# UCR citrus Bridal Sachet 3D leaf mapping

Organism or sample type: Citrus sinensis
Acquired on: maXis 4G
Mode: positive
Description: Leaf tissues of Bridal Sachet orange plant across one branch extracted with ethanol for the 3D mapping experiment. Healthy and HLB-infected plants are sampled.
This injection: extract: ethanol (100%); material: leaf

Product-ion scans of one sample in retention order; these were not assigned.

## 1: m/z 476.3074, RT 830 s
strong (>30%): 133.084 276.150 287.140 311.124 332.221 408.755 411.233 411.729 467.287 476.314

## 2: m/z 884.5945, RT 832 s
strong (>30%): 133.085 713.443 884.592
medium (5-30%): 89.063 147.078 165.090 184.893 233.198 317.884 714.446

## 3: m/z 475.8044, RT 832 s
strong (>30%): 89.058 121.063 175.097 277.219 411.224 464.813 467.297 467.796 468.792 475.799

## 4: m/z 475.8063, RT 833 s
strong (>30%): 89.060 121.068 133.084 166.092 178.135 254.152 348.110 411.224 411.733 473.015

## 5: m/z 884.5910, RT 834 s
strong (>30%): 713.441 884.591
medium (5-30%): 89.056 133.081 165.092 177.126 233.190 277.217 714.447 867.555

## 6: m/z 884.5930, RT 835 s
strong (>30%): 713.447 884.597
medium (5-30%): 89.059 133.088 149.098 233.190 277.219 507.284 714.451 867.574

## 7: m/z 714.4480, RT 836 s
strong (>30%): 714.449
weak (<5%): 171.064 246.112 271.153 287.152 331.177 375.218 463.250 641.352 711.504

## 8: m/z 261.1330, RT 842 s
strong (>30%): 261.131
medium (5-30%): 190.124

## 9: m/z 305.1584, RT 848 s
strong (>30%): 305.158
medium (5-30%): 145.083 223.168 303.139
weak (<5%): 90.977 177.075 180.990 266.875 303.332

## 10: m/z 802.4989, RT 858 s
strong (>30%): 802.502
medium (5-30%): 669.416 798.553
weak (<5%): 199.091 271.155 375.201 551.310 567.287 729.406 799.542

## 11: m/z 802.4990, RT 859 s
strong (>30%): 802.502
medium (5-30%): 669.419 798.545
weak (<5%): 287.148 435.225 463.249 479.240 523.276 524.267 799.547

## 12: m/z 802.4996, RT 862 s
strong (>30%): 311.295 802.500
medium (5-30%): 199.092 271.159 312.300 669.418 798.562 798.648 799.671
weak (<5%): 800.663

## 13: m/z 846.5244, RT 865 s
strong (>30%): 846.527
medium (5-30%): 127.035 331.167 713.436 773.423 842.572 843.585
weak (<5%): 611.323 808.007 844.599

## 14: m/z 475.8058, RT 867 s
strong (>30%): 89.062 133.087 147.084 235.196 278.222 326.252 400.238 408.744 411.232 464.818

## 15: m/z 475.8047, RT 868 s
strong (>30%): 89.059 121.063 133.083 407.208 451.225 464.820 467.281 467.797 473.323 475.808

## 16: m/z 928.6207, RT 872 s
strong (>30%): 277.214 928.621
medium (5-30%): 133.088 147.079 177.130 226.951 233.193 757.469 801.500 802.505

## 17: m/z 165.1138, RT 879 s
strong (>30%): 107.060 165.115
medium (5-30%): 104.950 116.951 119.129 124.085 135.967 148.085 150.066

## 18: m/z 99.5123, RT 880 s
strong (>30%): 88.005 97.010
medium (5-30%): 74.938 87.006 98.006

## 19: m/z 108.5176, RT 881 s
strong (>30%): 75.954 97.010 98.013
medium (5-30%): 76.932 89.007 96.010 98.981

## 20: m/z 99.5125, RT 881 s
strong (>30%): 88.004 97.009
medium (5-30%): 90.945 92.951 96.009 98.009

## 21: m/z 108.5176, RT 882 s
strong (>30%): 87.003 96.006
medium (5-30%): 75.944 77.998 93.963 97.006 99.015

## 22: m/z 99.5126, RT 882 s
strong (>30%): 87.005 88.005 96.010 97.011
medium (5-30%): 74.937 98.006

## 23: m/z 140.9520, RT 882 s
strong (>30%): 140.952
medium (5-30%): 74.957 90.945 97.969 98.974 100.921 115.975 119.954 130.962 131.974

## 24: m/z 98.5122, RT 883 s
strong (>30%): 87.005 96.009 97.010
medium (5-30%): 90.946 96.994

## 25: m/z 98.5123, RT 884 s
strong (>30%): 87.004 96.010
medium (5-30%): 86.010 88.006 88.950 90.986 95.012 95.033 97.008

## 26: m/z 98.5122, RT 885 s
strong (>30%): 87.005 96.010 97.011
medium (5-30%): 77.998 86.006 88.004 91.950
weak (<5%): 81.937

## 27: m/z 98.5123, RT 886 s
strong (>30%): 87.004 96.011
medium (5-30%): 77.001 78.005 88.008 90.947 97.006

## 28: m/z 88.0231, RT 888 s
strong (>30%): 77.499 86.008

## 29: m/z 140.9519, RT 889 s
strong (>30%): 140.951
medium (5-30%): 90.952 101.941 113.962 117.958 129.979
weak (<5%): 103.962 106.944

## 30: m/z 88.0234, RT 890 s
strong (>30%): 86.005 86.505

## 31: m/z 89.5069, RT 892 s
strong (>30%): 87.004
medium (5-30%): 77.998 86.008

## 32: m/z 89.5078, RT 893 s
strong (>30%): 87.004
medium (5-30%): 77.998 86.006

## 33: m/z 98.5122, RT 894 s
strong (>30%): 87.004 96.009
medium (5-30%): 75.001 86.006 90.947 97.009

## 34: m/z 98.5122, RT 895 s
strong (>30%): 87.004 96.010
medium (5-30%): 86.007 90.947 95.008

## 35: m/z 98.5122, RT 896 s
strong (>30%): 87.005 96.010
medium (5-30%): 86.004 90.007 95.010
weak (<5%): 90.949

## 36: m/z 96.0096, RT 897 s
strong (>30%): 87.004 96.010
medium (5-30%): 78.001 85.008 86.007 90.947
weak (<5%): 88.006

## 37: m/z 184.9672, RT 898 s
strong (>30%): 113.965 130.967 131.975 141.959 159.970 163.942 181.953
medium (5-30%): 118.943 142.962 143.957

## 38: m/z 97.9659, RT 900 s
strong (>30%): 87.004 96.010
medium (5-30%): 77.999 88.004 90.948
